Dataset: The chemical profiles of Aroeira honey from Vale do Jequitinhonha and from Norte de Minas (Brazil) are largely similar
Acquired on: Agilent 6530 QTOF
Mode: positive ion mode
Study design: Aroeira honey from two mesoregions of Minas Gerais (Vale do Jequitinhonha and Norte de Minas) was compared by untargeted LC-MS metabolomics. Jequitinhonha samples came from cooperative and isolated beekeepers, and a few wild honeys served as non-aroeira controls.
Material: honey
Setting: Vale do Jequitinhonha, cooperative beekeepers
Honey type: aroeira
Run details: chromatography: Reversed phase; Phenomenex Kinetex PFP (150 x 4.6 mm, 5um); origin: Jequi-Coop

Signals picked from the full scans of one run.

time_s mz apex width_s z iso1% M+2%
571 244.097 1.1e3 5 - - -
572 128.070 3.0e3 5 - - -
572 274.117 2.9e3 6 - - -
572 476.181 2.6e3 5 - - -
572 148.039 1.5e3 10 - - -
572 477.187 1.4e3 5 - - -
572 160.077 1.2e3 8 - - -
572 329.113 1.2e3 21 - - -
572 152.981 1.1e3 17 - - -
572 337.090 4.8e3 6 - - -
572 347.126 3.7e3 5 - - -
572 943.991 1.3e3 6 - - -
572 265.021 1.3e3 15 - - -
572 389.180 1.3e3 4 - - -
573 473.192 4.0e3 7 1 29 -
573 307.078 1.3e3 9 - - -
573 136.048 1.2e3 6 - - -
573 152.902 1.2e3 17 - - -
574 152.070 3.5e3 5 - - -
574 243.114 1.5e3 5 - - -
574 109.028 1.3e3 35 - - -
574 265.026 1.3e3 7 - - -
574 116.931 1.2e3 11 - - -
574 441.798 1.1e3 8 - - -
574 109.065 3.9e3 5 - - -
574 321.095 3.6e3 8 1 21 -
574 120.044 2.8e3 6 - - -
575 116.049 4.2e3 5 - - -
575 172.040 3.7e3 6 - - -
575 191.052 3.3e3 7 - - -
575 162.055 2.9e3 6 - - -
575 273.123 2.6e3 6 - - -
575 279.120 1.9e3 4 - - -
575 421.169 1.4e3 4 - - -
575 161.062 1.5e3 19 - - -
575 313.119 1.4e3 10 - - -
575 110.070 1.3e3 17 - - -
575 261.126 1.2e3 10 - - -
575 136.075 1.1e3 9 - - -
576 239.082 1.7e3 13 - - -
576 276.158 1.5e3 3 - - -
576 259.115 1.2e3 4 - - -
576 195.087 3.0e3 6 - - -
576 159.091 2.8e3 3 - - -
576 170.996 1.3e3 13 - - -
576 127.074 1.2e3 13 - - -
576 200.107 1.1e3 4 - - -
577 394.139 2.3e3 4 - - -
577 349.098 2.0e3 8 - - -
577 257.096 1.2e3 6 - - -
577 319.173 2.4e3 5 - - -
577 361.129 1.8e3 4 - - -
577 360.133 1.5e3 4 - - -
577 216.981 1.1e3 23 - - -
578 260.091 2.8e3 4 - - -
578 128.049 2.7e3 4 - - -
578 132.044 1.6e3 4 - - -
578 118.066 1.5e3 4 - - -
578 230.014 1.5e3 5 - - -
578 211.086 1.3e3 9 - - -
578 289.161 4.3e3 10 - - -
578 345.150 3.0e3 3 - - -
578 361.124 1.8e3 4 - - -
578 207.137 1.8e3 3 - - -
578 214.181 1.5e3 5 - - -
578 249.111 1.4e3 4 - - -
578 143.071 1.3e3 6 - - -
578 332.132 1.2e3 6 - - -
578 258.112 1.1e3 4 - - -
578 369.145 1.1e3 7 - - -
579 311.111 2.9e3 3 - - -
579 297.242 1.7e3 8 - - -
579 189.127 1.5e3 6 - - -
579 149.094 1.4e3 9 - - -
579 350.113 1.3e3 4 - - -
579 199.121 2.8e3 7 - - -
579 158.095 2.7e3 6 - - -
579 425.193 2.2e3 3 1 23 -
579 346.147 1.3e3 3 - - -
580 240.940 2.8e3 184 - - -
580 293.102 2.2e3 4 - - -
580 413.075 1.6e3 12 - - -
580 284.110 5.0e3 37 - - -
580 199.124 3.3e3 5 1 22 34
581 334.223 2.7e3 4 - - -
581 283.160 1.6e3 5 - - -
581 393.298 1.6e3 12 - - -
581 166.086 1.4e3 5 - - -
581 267.112 5.1e3 7 - - -
581 245.130 2.9e3 4 - - -
581 389.176 2.5e3 6 1 28 -
581 137.059 1.3e3 4 - - -
581 305.150 1.3e3 4 - - -
581 126.967 1.2e3 72 - - -
582 137.096 1.1e3 5 - - -
582 367.130 2.2e3 8 1 36 -
583 115.054 1.6e3 5 - - -
583 267.061 1.5e3 13 - - -
583 297.126 1.2e3 8 - - -
583 547.202 2.2e3 4 - - -
